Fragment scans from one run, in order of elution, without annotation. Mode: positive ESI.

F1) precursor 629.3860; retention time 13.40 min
strong (>30%): 629.392
medium (5-30%): 105.065 133.094 137.134 157.123 271.254 286.159 371.103 383.178 416.238 487.411 503.358 512.416 571.390 588.405 597.744 613.286 626.878

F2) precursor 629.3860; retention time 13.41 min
strong (>30%): 133.096 155.141 177.118 219.125 219.171 298.064 305.093 305.106 327.152 371.102 386.292 505.284 520.801 538.745 567.495 571.376 572.409 610.462

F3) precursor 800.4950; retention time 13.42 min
strong (>30%): 265.108 325.308
medium (5-30%): 128.141 207.060 208.138 266.113 325.321 326.314 326.331 531.380 665.390 783.499
weak (<5%): 149.027 215.140 475.281 497.183 717.348 757.370

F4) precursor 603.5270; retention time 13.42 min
strong (>30%): 101.062 131.082 293.177 320.097 337.705 343.089 347.259 391.293 395.099 403.355 405.296 406.266 410.255 436.242 476.141 511.329 539.485 592.823

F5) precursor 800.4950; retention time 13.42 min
strong (>30%): 149.027 207.066 265.107 266.122 325.316 326.315 531.374 800.491
medium (5-30%): 149.021 149.062 172.107 231.148 265.096 325.303 346.157 359.220 532.372 749.346

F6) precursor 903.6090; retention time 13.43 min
strong (>30%): 903.610
medium (5-30%): 624.469
weak (<5%): 141.080 328.969 453.239 490.913 542.254 693.296 705.529 776.046 861.534 868.528

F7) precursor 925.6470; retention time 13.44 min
strong (>30%): 925.638
medium (5-30%): 371.102 401.231 491.049 507.440 509.374 510.008 532.207 659.190 757.883 866.627 876.661 884.137

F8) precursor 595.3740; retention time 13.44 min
strong (>30%): 311.316 595.376
medium (5-30%): 135.114 173.166 208.122 210.146 251.097 277.211 283.050 310.332 312.240 328.237 329.359 465.233 490.782 496.168 551.442 554.370

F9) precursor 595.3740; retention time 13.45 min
strong (>30%): 147.122 172.140 203.184 247.128 298.059 310.189 312.319 317.042 327.231 327.336 328.337 479.306 512.973 513.480 514.974 554.193 578.447 578.478

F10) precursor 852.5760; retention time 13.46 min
strong (>30%): 852.580
weak (<5%): 109.099 149.098 175.131 339.724 442.306 531.028 545.296 580.531 667.450 670.330 673.420 688.513 694.357 746.967 771.608 812.589 835.533

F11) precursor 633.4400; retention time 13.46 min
strong (>30%): 81.065 109.098 122.060 133.087 171.150 231.099 241.165 294.239 311.677 319.118 320.326 325.308 364.205 377.278 503.967 552.265 553.874 556.513

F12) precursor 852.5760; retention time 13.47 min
strong (>30%): 116.109 136.118 157.123 173.114 204.153 214.165 255.154 307.247 411.355 446.114 489.356 649.921 742.710 770.967 772.635 809.483 836.423 848.204

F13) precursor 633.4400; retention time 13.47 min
strong (>30%): 87.047 128.064 152.107 206.192 257.219 272.159 277.176 280.238 291.220 363.330 367.241 374.264 402.779 459.373 467.412 472.551 587.403 597.414

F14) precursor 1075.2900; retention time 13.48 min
strong (>30%): 186.114 244.161 389.270 409.802 562.942 583.176 601.077 718.553 777.549 794.071 912.645 994.707 1075.278
medium (5-30%): 623.440 737.514 759.750 883.605 1055.564

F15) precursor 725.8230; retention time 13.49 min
strong (>30%): 725.833
medium (5-30%): 87.044 149.062 171.127 258.177 269.252 397.319 400.369 438.794 448.302 504.340 545.527 553.365 561.368 574.441 631.377 685.450 686.436

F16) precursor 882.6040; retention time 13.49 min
strong (>30%): 882.595
medium (5-30%): 624.481
weak (<5%): 59.044 227.189 283.209 291.229 409.208 444.400 451.964 684.529 760.560 795.449 836.423 864.486 864.646 875.701 879.628

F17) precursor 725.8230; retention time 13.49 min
strong (>30%): 725.831
medium (5-30%): 273.205 402.341 666.115 694.415 695.544
weak (<5%): 59.048 118.096 186.121 233.175 253.139 397.359 412.319 481.416 509.432 685.432 685.471 700.934

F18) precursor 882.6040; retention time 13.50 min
strong (>30%): 882.603
weak (<5%): 117.087 227.214 323.204 388.272 393.276 458.311 481.283 495.402 625.452 731.093 753.904 768.921 833.740 838.616 840.452

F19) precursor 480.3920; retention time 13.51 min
strong (>30%): 98.986
medium (5-30%): 97.103 100.124 151.096 166.124 173.019 175.141 181.166 219.070 242.212 256.235 266.214 327.335 439.270 441.305
weak (<5%): 107.967 158.102 315.082

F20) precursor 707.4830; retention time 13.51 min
strong (>30%): 81.071 120.064 155.184 163.158 227.204 228.170 319.131 522.551 586.898 607.389 655.538 663.452 667.355 671.576
medium (5-30%): 283.169 370.046 496.276 566.480

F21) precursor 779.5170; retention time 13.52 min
strong (>30%): 779.525
medium (5-30%): 227.202 228.210 370.946 776.812
weak (<5%): 98.095 138.094 233.174 311.190 424.336 516.624 535.364 549.583 669.453 680.917 726.601 735.582 752.891

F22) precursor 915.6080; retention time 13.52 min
strong (>30%): 915.619
medium (5-30%): 250.892 353.243 392.141 422.247 693.606 709.278 838.484
weak (<5%): 115.082 144.075 155.107 349.251 455.269 755.483 758.586 836.584 887.534 898.610

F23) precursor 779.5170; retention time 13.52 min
strong (>30%): 183.089 227.202 228.201 228.212 371.333 379.247 402.369 415.437 418.345 524.493 537.368 551.455 559.409 656.525 659.440 703.067 719.538 768.522

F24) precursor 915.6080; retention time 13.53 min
strong (>30%): 117.092 385.315 446.388 451.826 463.318 517.229 529.331 661.470 736.474 872.579 876.011

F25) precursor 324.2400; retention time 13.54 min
strong (>30%): 88.077 93.070 102.092 107.047 109.101 129.076 195.120 198.127 222.085 237.996 252.074 266.188 267.007 267.204 284.284 284.303 306.222 307.115

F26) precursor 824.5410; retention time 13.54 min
strong (>30%): 824.549
medium (5-30%): 175.133 341.121 391.055 465.348 496.326 591.487 735.490 739.516
weak (<5%): 403.259 426.784 478.402 481.326 580.536 643.435 671.550 772.628 807.485

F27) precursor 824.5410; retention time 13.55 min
strong (>30%): 824.545
medium (5-30%): 117.091 199.110 212.157 229.192 234.183 273.190 347.239 355.131 401.801 407.298 518.133 525.860 698.511 742.980 768.981 784.895 810.993

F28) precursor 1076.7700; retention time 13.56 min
strong (>30%): 1076.759
medium (5-30%): 275.160 606.459 623.066 796.551 802.600 812.702 1031.699 1056.231

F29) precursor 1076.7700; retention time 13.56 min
strong (>30%): 335.141 355.071 662.543 758.024 783.547 910.944 912.619 926.895 927.331 1059.714

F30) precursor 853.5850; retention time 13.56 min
strong (>30%): 853.573
medium (5-30%): 89.059 398.326 405.252 423.372 561.337 587.476 671.407
weak (<5%): 99.078 303.148 350.193 351.068 473.322 641.439 808.640

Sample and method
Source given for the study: cover crops
Preparation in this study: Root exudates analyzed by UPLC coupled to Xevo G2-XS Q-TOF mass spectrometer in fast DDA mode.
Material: root exudate
Dataset: CoverCrop RootExudates LCMS/MS DDA
MassIVE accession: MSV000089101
